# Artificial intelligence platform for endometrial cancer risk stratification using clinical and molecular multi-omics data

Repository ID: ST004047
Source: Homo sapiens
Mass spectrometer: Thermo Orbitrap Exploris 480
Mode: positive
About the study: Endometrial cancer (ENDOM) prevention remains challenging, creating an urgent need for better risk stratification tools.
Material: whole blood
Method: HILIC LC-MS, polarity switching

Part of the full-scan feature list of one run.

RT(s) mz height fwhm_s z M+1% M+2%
174 178.072 4.8e5 3 - - -
174 171.149 4.6e5 4 - - -
174 796.523 3.5e6 6 1 50 18
174 396.311 1.5e6 10 - - -
174 218.092 1.1e6 14 - - -
175 909.408 6.6e5 9 - - -
175 130.065 5.0e5 6 - - -
175 739.514 4.8e5 5 - - -
175 563.428 4.8e5 4 - - -
176 175.002 1.4e6 7 - - -
176 820.524 1.1e6 7 - - -
176 561.412 9.2e5 18 - - -
176 181.010 8.5e5 5 - - -
177 723.540 7.9e5 7 - - -
177 873.074 7.9e5 14 1 79 -
177 99.043 5.9e5 9 - - -
178 340.047 1.4e6 7 - - -
178 249.107 7.4e5 7 - - -
178 799.567 7.0e5 11 - - -
178 72.045 8.1e5 16 - - -
178 112.896 7.5e5 16 - - -
178 152.118 6.9e5 5 - - -
178 228.122 4.7e5 7 - - -
178 207.092 4.6e5 11 - - -
179 714.065 1.6e6 14 - - -
179 174.185 1.2e6 5 - - -
179 152.022 1.1e6 7 - - -
179 268.105 5.7e5 10 - - -
180 372.311 1.9e6 12 - - -
180 163.042 7.0e5 15 - - -
180 104.082 6.4e5 8 - - -
180 673.528 6.0e5 11 - - -
180 371.299 1.6e6 9 - - -
180 358.295 9.8e5 9 - - -
180 675.543 7.6e5 10 - - -
181 181.053 1.5e6 11 - - -
181 169.134 7.4e5 20 - - -
182 114.046 7.4e5 9 - - -
182 370.295 5.2e6 13 - - -
182 774.563 2.2e6 7 1 41 29
